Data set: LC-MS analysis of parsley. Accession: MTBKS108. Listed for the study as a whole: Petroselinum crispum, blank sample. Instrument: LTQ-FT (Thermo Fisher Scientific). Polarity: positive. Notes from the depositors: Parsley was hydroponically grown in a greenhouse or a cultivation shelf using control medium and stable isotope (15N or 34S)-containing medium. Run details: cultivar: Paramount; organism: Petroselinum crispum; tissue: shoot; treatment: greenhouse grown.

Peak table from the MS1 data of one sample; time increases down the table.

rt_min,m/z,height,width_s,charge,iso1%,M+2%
48.78,526.167,3.8e4,18,-,-,-
48.82,754.481,1.0e5,14,1,33,-
48.89,462.234,2.9e4,16,-,-,-
48.96,136.237,3.3e4,16,-,-,-
48.99,417.176,1.0e5,17,1,26,-
48.99,399.165,5.8e4,23,1,26,-
48.99,1104.964,2.9e4,32,-,-,-
49.01,644.350,6.2e4,21,-,-,-
49.01,462.234,4.2e4,7,-,-,-
49.04,441.986,2.9e4,32,-,-,-
49.04,492.245,2.8e4,13,-,-,-
49.07,552.504,2.9e4,16,-,-,-
49.10,457.207,1.1e5,16,1,24,-
49.10,526.197,5.9e4,15,-,-,-
49.10,680.426,5.6e4,13,1,31,-
49.10,673.325,4.9e4,13,1,29,-
49.10,736.666,4.1e4,7,-,-,-
49.10,480.441,3.7e4,9,-,-,-
49.10,724.435,2.8e4,13,-,-,-
49.13,652.355,4.4e4,18,1,32,-
49.13,564.342,4.1e4,15,1,21,-
49.16,518.224,6.7e4,11,1,18,-
49.16,581.547,3.8e4,11,-,-,-
49.16,1362.240,3.5e4,49,-,-,-
49.20,581.567,5.7e4,26,-,-,-
49.20,526.182,5.4e4,26,-,-,-
49.20,549.125,3.7e4,18,-,-,-
49.20,681.107,3.0e4,13,1,32,-
49.23,136.237,4.5e4,22,-,-,-
49.23,736.643,3.4e4,31,-,-,-
49.23,690.605,3.4e4,26,-,-,-
49.26,581.559,7.4e4,20,-,-,-
49.26,526.176,6.7e4,13,-,-,-
49.26,649.973,5.7e4,15,-,-,-
49.26,480.420,5.0e4,14,-,-,-
49.26,736.632,4.8e4,11,-,-,-
49.26,690.595,4.0e4,25,-,-,-
49.26,849.956,3.6e4,16,-,-,-
49.26,552.482,3.5e4,20,-,-,-
49.29,798.508,5.3e4,14,1,35,-
49.29,430.143,3.6e4,6,-,-,-
49.29,681.110,3.1e4,14,1,31,-
49.31,480.430,3.4e4,12,-,-,-
49.34,523.349,6.7e4,14,1,24,-
49.34,613.875,4.0e4,45,-,-,-
49.34,467.096,3.8e4,18,-,-,-
49.37,679.256,4.7e4,17,1,45,-
49.37,446.158,4.1e4,20,-,-,-
49.37,466.265,3.7e4,13,-,-,-
49.40,581.550,4.5e4,9,-,-,-
49.40,460.312,4.2e4,13,-,-,-
49.40,649.963,4.0e4,11,-,-,-
49.40,613.856,3.5e4,15,-,-,-
49.40,700.210,3.0e4,16,1,31,-
49.40,451.121,3.0e4,14,-,-,-
49.43,874.300,1.3e5,14,1,43,14
49.43,393.118,1.0e5,18,1,21,-
49.43,464.250,5.5e4,17,-,-,-
49.43,488.177,4.1e4,12,-,-,-
49.43,677.194,4.0e4,12,1,38,-
49.43,857.273,3.3e4,12,-,-,-
49.43,474.198,3.3e4,15,-,-,-
49.43,497.114,2.9e4,10,-,-,-
49.53,526.189,5.6e4,26,-,-,-
49.53,581.577,5.2e4,23,-,-,-
49.53,649.992,4.8e4,26,-,-,-
49.53,480.436,3.9e4,24,-,-,-
49.53,613.882,3.9e4,26,-,-,-
49.53,736.654,3.5e4,21,-,-,-
49.53,552.497,3.1e4,21,-,-,-
49.53,538.359,2.8e4,17,-,-,-
49.57,339.708,3.4e4,13,2,41,-
49.60,661.384,1.3e5,13,1,28,7
49.60,1331.318,1.1e5,25,1,65,37
49.60,331.195,3.6e4,11,2,36,-
49.60,521.333,2.8e4,17,-,-,-
49.60,594.240,2.7e4,17,-,-,-
49.63,717.350,4.3e4,13,1,32,-
49.66,653.162,9.4e4,59,1,18,-
49.69,581.590,3.7e4,19,-,-,-
49.69,526.202,3.4e4,19,-,-,-
49.69,650.004,3.4e4,15,-,-,-
49.69,613.892,2.9e4,17,-,-,-
49.72,608.368,4.7e4,15,-,-,-
49.72,447.170,3.2e4,12,-,-,-
49.75,1417.319,1.2e5,21,1,76,32
49.75,677.283,6.4e4,15,1,35,-
49.75,581.600,3.4e4,13,-,-,-
49.75,650.019,3.2e4,10,-,-,-
49.79,183.086,4.6e4,19,-,-,-
49.79,1165.290,4.6e4,15,1,61,21
49.79,425.093,3.3e4,28,-,-,-
49.82,1473.310,1.3e5,13,1,64,34
49.82,1387.307,6.5e4,25,-,-,-
49.85,607.167,8.0e4,13,1,24,-
49.85,737.180,5.6e4,17,1,29,-
49.85,584.256,5.5e4,15,1,29,-
49.85,737.100,4.6e4,15,1,54,22
49.85,649.991,3.7e4,39,-,-,-
49.85,526.184,3.7e4,28,-,-,-
49.91,530.187,5.0e4,19,1,28,-
49.91,1388.311,4.2e4,25,1,48,-
49.94,545.202,4.9e4,16,1,28,-
49.94,440.249,3.9e4,13,-,-,-
49.94,995.304,3.6e4,13,1,47,-
49.97,526.178,3.3e4,11,-,-,-
49.97,510.255,3.2e4,16,1,26,-
49.97,581.553,3.1e4,14,-,-,-
49.97,526.169,3.0e4,19,-,-,-
49.97,649.969,2.9e4,16,-,-,-
50.01,654.298,4.3e4,16,1,28,-
50.01,581.563,3.5e4,11,-,-,-
50.04,361.721,8.2e4,12,2,29,-
50.04,353.208,4.7e4,10,-,-,-
50.04,483.135,2.8e4,16,-,-,-
50.08,379.240,5.0e4,14,2,41,-
50.08,705.410,4.5e4,14,1,35,-
50.08,183.086,3.9e4,30,-,-,-
50.11,565.156,3.4e4,51,-,-,-
50.15,504.338,6.1e4,19,1,30,-
50.15,581.571,4.3e4,31,-,-,-
50.18,317.196,3.2e4,17,1,17,-
50.21,464.249,9.0e4,15,1,25,13
50.21,449.238,8.1e4,15,1,26,-
50.21,652.394,3.1e4,15,-,-,-
50.23,486.255,6.8e4,14,1,18,-
50.23,398.239,5.4e4,18,1,20,-
50.23,538.359,4.3e4,18,1,30,-
50.23,581.577,3.6e4,14,-,-,-
50.23,535.109,3.3e4,24,1,21,-
50.26,730.350,1.2e5,22,1,35,9
50.26,462.234,1.0e5,16,1,21,-
50.26,183.086,4.2e4,16,-,-,-
50.26,521.332,3.7e4,20,1,32,-
50.26,581.586,3.2e4,14,-,-,-
50.32,607.166,6.0e4,14,1,37,20
50.32,553.156,3.7e4,17,1,26,-
50.35,650.003,3.2e4,16,-,-,-
50.38,683.385,2.8e4,15,1,36,-
50.41,572.255,4.2e4,7,-,-,-
50.41,649.981,3.4e4,37,-,-,-
50.44,383.734,6.8e4,14,2,24,-
50.44,1199.275,4.3e4,26,1,64,-
50.44,613.851,2.8e4,12,-,-,-
50.48,1169.263,1.0e5,26,1,55,22
50.48,401.253,7.5e4,14,2,33,-
50.48,183.086,4.5e4,30,-,-,-
50.48,581.543,4.0e4,10,-,-,-
50.48,526.160,3.7e4,18,-,-,-
50.48,483.186,3.0e4,18,-,-,-
50.51,436.218,4.4e4,20,-,-,-
50.51,375.221,3.9e4,12,2,40,-
50.51,440.249,3.1e4,16,-,-,-
50.51,1381.150,3.0e4,28,-,-,-
50.55,1255.263,1.1e5,22,1,63,22
50.55,581.571,5.5e4,24,-,-,-
50.55,526.182,5.4e4,19,-,-,-
50.55,613.878,3.9e4,39,-,-,-
50.55,480.428,3.5e4,11,-,-,-
50.55,736.650,3.5e4,26,-,-,-
50.55,1037.168,3.2e4,17,1,40,-
50.55,690.610,3.1e4,26,-,-,-
50.55,552.491,2.8e4,15,-,-,-
50.59,581.556,4.1e4,13,-,-,-
50.59,649.972,3.6e4,15,-,-,-
50.62,1285.273,6.7e4,15,1,57,31
50.62,526.172,4.0e4,18,-,-,-
50.62,183.086,3.3e4,17,-,-,-
50.62,613.863,2.7e4,20,-,-,-
50.65,581.580,4.4e4,18,-,-,-
50.65,650.001,3.7e4,20,-,-,-
50.65,480.437,2.9e4,16,-,-,-
50.69,459.223,4.5e4,18,-,-,-
50.69,526.189,4.2e4,23,-,-,-
50.69,559.145,3.2e4,23,-,-,-
50.75,183.086,4.3e4,41,-,-,-
50.78,548.364,8.2e4,15,1,27,-
50.78,534.218,4.0e4,13,1,26,-
50.84,572.255,7.4e4,18,1,27,-
50.84,707.219,3.7e4,13,1,40,-
50.84,763.245,3.0e4,13,1,37,-
50.88,423.266,1.0e5,13,2,32,-
50.88,711.192,9.9e4,13,1,36,7
50.88,828.498,9.6e4,14,1,42,13
50.88,405.748,5.4e4,11,2,39,-
50.88,476.176,4.7e4,14,1,30,-
50.91,695.218,4.1e4,15,1,37,-
50.96,464.249,3.1e4,13,1,23,-
50.99,462.233,7.7e4,19,1,23,-
51.05,442.265,6.0e4,17,1,26,-
51.09,525.197,6.1e4,14,-,-,-
51.13,1200.278,3.3e4,43,-,-,-
51.13,526.172,3.1e4,16,-,-,-
51.13,649.975,2.9e4,16,-,-,-
51.16,454.265,2.7e4,15,-,-,-
51.20,696.214,8.2e4,19,1,28,-
51.20,483.135,6.5e4,17,1,17,-
51.20,501.145,3.5e4,17,-,-,-
51.20,581.591,3.0e4,21,-,-,-
51.23,872.525,3.7e4,12,1,47,-
51.23,581.562,3.4e4,35,-,-,-
51.27,445.279,4.6e4,14,2,42,-
51.27,183.086,4.2e4,23,-,-,-
51.27,693.277,3.8e4,18,1,43,-
51.27,581.583,3.6e4,12,-,-,-
51.33,818.215,9.4e4,14,1,39,12
51.36,592.391,9.7e4,16,1,34,-
51.40,596.255,6.1e4,19,1,24,-
51.40,693.166,3.1e4,17,1,27,-
51.43,1199.275,5.2e4,45,-,-,-
51.47,183.086,4.2e4,27,-,-,-
51.50,548.364,2.9e4,39,-,-,-
51.52,526.193,3.7e4,11,-,-,-
51.52,649.999,3.3e4,13,-,-,-
51.52,613.888,2.8e4,15,-,-,-
51.55,467.293,3.3e4,13,2,33,-
51.58,565.156,6.2e4,9,-,-,-
51.58,581.593,3.1e4,7,-,-,-
51.58,526.207,3.0e4,7,-,-,-
51.58,650.016,2.9e4,9,-,-,-
51.61,779.204,6.1e4,17,1,35,13
51.61,611.218,3.5e4,17,-,-,-
51.64,593.208,8.9e4,17,1,29,-
51.64,581.582,3.0e4,18,-,-,-
51.64,575.197,3.0e4,17,1,23,-
51.68,798.452,3.5e4,16,1,43,-
51.75,526.187,3.0e4,14,-,-,-
51.78,443.155,5.6e4,19,1,23,-
51.78,425.144,5.3e4,19,1,26,-
51.78,486.291,3.7e4,16,-,-,-
51.82,586.279,2.9e4,16,1,31,-
51.85,636.417,9.2e4,16,1,32,5
51.85,618.239,3.3e4,22,1,32,-
51.89,581.592,2.7e4,14,-,-,-
51.95,625.176,2.8e4,14,1,34,-
52.02,842.478,3.1e4,15,1,32,-
52.11,631.203,7.1e4,17,1,35,-
52.11,512.270,3.9e4,9,1,25,-
52.17,914.497,7.9e4,13,1,34,13
52.17,183.086,4.1e4,20,-,-,-
52.17,1155.283,2.9e4,13,1,68,25
52.17,526.199,2.9e4,20,-,-,-
52.20,1299.328,3.5e4,16,1,62,28
52.24,596.255,3.4e4,18,1,32,-
52.24,581.593,3.0e4,8,-,-,-
52.24,650.012,2.8e4,20,-,-,-
52.31,680.443,5.5e4,17,1,38,-
52.34,460.181,3.4e4,23,1,22,-
52.34,671.161,3.2e4,14,1,37,-
52.38,183.086,4.4e4,50,-,-,-
52.48,581.565,3.0e4,25,-,-,-
52.51,695.160,8.3e4,16,1,33,7
52.51,636.417,6.7e4,29,1,30,-
52.61,579.245,2.9e4,12,1,35,-
52.65,416.191,1.2e5,16,1,21,-
52.65,821.229,3.2e4,20,1,46,15
52.65,1077.251,2.9e4,23,1,63,-
52.65,559.145,2.8e4,29,1,34,-
52.68,529.258,1.2e5,12,1,24,-
52.79,637.176,7.3e4,15,-,-,-
52.79,183.086,4.6e4,55,-,-,-
52.79,724.469,4.2e4,15,1,38,-
52.79,446.166,3.4e4,17,1,23,-
52.86,793.218,8.0e4,17,1,44,11
52.89,680.443,6.6e4,25,1,34,-
52.92,641.150,8.6e4,15,1,30,6
52.96,476.176,4.8e4,15,1,29,-
52.99,781.219,1.1e5,15,1,38,8
53.03,1099.349,4.4e4,41,2,125,-
53.07,723.177,7.0e4,19,1,31,9
53.11,1100.101,3.1e4,41,-,-,-
53.14,1099.599,5.9e4,41,-,-,-
53.17,849.245,9.9e4,19,1,37,12
53.17,565.155,7.5e4,13,1,27,-
53.17,745.094,5.6e4,9,1,26,-
53.17,393.264,2.7e4,13,-,-,-
53.25,751.244,2.9e4,15,1,39,-
53.28,783.234,5.8e4,15,1,40,9
53.28,724.469,5.4e4,21,1,30,8
53.32,444.150,6.9e4,17,1,21,-
53.32,605.114,2.8e4,30,1,27,-
53.42,451.290,5.8e4,15,1,26,-
53.42,468.317,4.4e4,17,1,27,-
53.46,633.255,2.8e4,30,1,34,12
53.50,415.277,2.7e4,15,2,32,-
53.57,183.086,4.7e4,138,1,9,-
53.57,851.261,2.7e4,19,1,52,14
53.67,393.264,3.1e4,24,2,41,-
53.85,442.264,7.9e4,15,1,19,-
53.89,479.155,4.5e4,17,-,-,-
53.96,664.290,4.5e4,13,1,41,-
53.96,312.180,3.7e4,24,1,16,-
54.00,415.277,3.4e4,19,2,31,-
54.07,556.202,2.8e4,15,1,24,-
54.10,834.318,3.5e4,15,1,41,-
54.14,997.427,5.0e4,32,1,51,19
54.14,865.348,4.4e4,17,1,47,14
54.14,805.218,4.3e4,21,1,45,-
54.21,672.192,7.9e4,15,1,32,7
54.21,797.192,4.5e4,15,1,43,12
54.21,619.276,3.8e4,19,1,27,-
54.28,437.291,3.7e4,19,2,46,-
54.42,595.145,3.2e4,15,1,32,-
54.46,598.271,5.0e4,17,1,27,-
54.49,635.197,1.3e5,15,1,33,6
54.56,801.223,5.6e4,34,1,40,-
54.60,459.304,3.2e4,19,2,42,-
54.71,536.415,5.6e4,11,1,30,-
54.71,665.171,3.2e4,15,1,38,-
54.74,550.322,4.5e4,13,1,26,-
54.78,600.295,3.0e4,13,1,34,-
54.81,526.228,8.6e4,17,1,27,5
54.85,509.202,6.3e4,19,1,26,-
54.85,951.350,4.4e4,32,1,47,-
54.95,685.176,1.3e5,15,1,31,8
54.95,554.317,7.7e4,15,1,27,-
54.99,537.290,9.6e4,15,1,25,5
55.06,837.244,6.3e4,13,1,34,10
55.06,473.144,3.7e4,21,1,29,-
55.17,619.276,7.4e4,15,1,33,6
55.20,310.222,2.9e4,21,1,19,-
55.34,563.139,7.9e4,17,1,22,-
55.49,1005.266,3.7e4,15,1,59,18
55.59,183.086,4.3e4,74,1,10,-
55.63,951.350,9.1e4,17,1,56,14
55.69,747.250,1.0e5,15,1,39,12
55.69,664.291,4.4e4,12,1,41,-
55.73,471.150,7.9e4,21,1,22,-
55.73,617.170,4.1e4,21,1,46,-
55.73,581.600,3.5e4,19,-,-,-
55.73,526.210,3.2e4,21,-,-,-
55.73,650.019,3.0e4,19,-,-,-
55.77,1175.326,1.1e5,19,1,57,23
55.77,1011.278,3.8e4,15,1,51,20
55.80,1192.353,1.1e5,17,1,63,27
55.80,183.086,4.8e4,33,-,-,-
55.80,634.195,3.4e4,23,-,-,-
55.84,789.188,4.5e4,21,1,37,-
55.87,576.157,5.9e4,28,-,-,-
55.87,354.249,5.1e4,19,1,20,-
55.87,953.237,3.8e4,21,1,58,18
55.91,413.108,8.3e4,26,1,21,-
55.91,578.187,3.1e4,19,1,27,-
55.91,526.188,3.1e4,30,-,-,-
55.91,649.991,3.0e4,9,-,-,-
55.94,561.160,3.6e4,26,1,36,-
55.94,597.101,3.6e4,26,1,27,-
56.02,581.585,2.9e4,11,-,-,-
56.05,1048.309,4.6e4,17,1,55,18
56.12,821.250,3.8e4,16,1,48,-
56.12,309.097,3.2e4,16,1,15,-
56.16,787.208,4.8e4,16,1,38,10
56.16,418.207,3.9e4,16,1,21,-
56.24,1169.428,1.3e5,16,1,58,22
56.28,831.234,4.3e4,16,1,43,11
56.31,1105.285,2.8e4,18,1,47,19
56.38,398.275,4.8e4,17,1,13,-
56.42,526.179,3.9e4,22,-,-,-
56.42,581.563,3.9e4,15,-,-,-
56.42,649.979,3.5e4,19,-,-,-
56.42,613.871,2.8e4,17,-,-,-
56.45,183.086,5.3e4,17,-,-,-
56.45,644.147,5.2e4,19,-,-,-
56.45,581.570,3.6e4,21,-,-,-
56.45,526.185,3.5e4,24,-,-,-
56.49,581.591,6.4e4,8,-,-,-
56.49,480.447,4.7e4,8,-,-,-
56.49,552.511,3.5e4,12,-,-,-
56.49,636.161,3.3e4,20,2,61,-
56.52,639.169,5.8e4,28,1,36,-
56.52,690.622,4.9e4,12,-,-,-
56.52,613.883,4.3e4,26,-,-,-
56.52,1381.194,4.0e4,17,-,-,-
56.52,1104.970,3.2e4,19,-,-,-
56.52,849.987,3.0e4,22,-,-,-
56.56,1294.490,9.9e4,14,1,63,28
56.56,655.144,7.2e4,28,1,38,-
56.56,649.999,6.6e4,14,-,-,-
56.56,1250.318,5.4e4,20,1,75,33
56.56,480.438,5.0e4,14,-,-,-
56.56,736.664,4.6e4,12,-,-,-
56.56,552.501,4.3e4,14,-,-,-
56.56,395.097,4.1e4,6,-,-,-
56.56,1357.407,3.4e4,16,-,-,-
56.56,442.004,3.3e4,14,-,-,-
56.56,644.649,3.3e4,22,-,-,-
56.56,634.232,3.0e4,22,-,-,-
56.56,307.102,3.0e4,10,-,-,-
56.59,581.614,6.6e4,10,-,-,-
56.59,905.232,4.9e4,18,1,44,-
56.59,678.284,3.7e4,12,1,41,-
56.59,676.291,3.3e4,12,-,-,-
56.59,471.130,3.1e4,22,-,-,-
56.59,1337.380,2.7e4,14,1,53,-
56.62,649.214,1.3e5,16,1,31,11
56.62,923.284,6.6e4,16,1,46,24
56.62,1233.293,5.9e4,18,1,71,27
56.62,1069.265,5.4e4,18,1,51,20
56.62,480.458,3.9e4,12,-,-,-
56.62,634.178,3.4e4,24,-,-,-
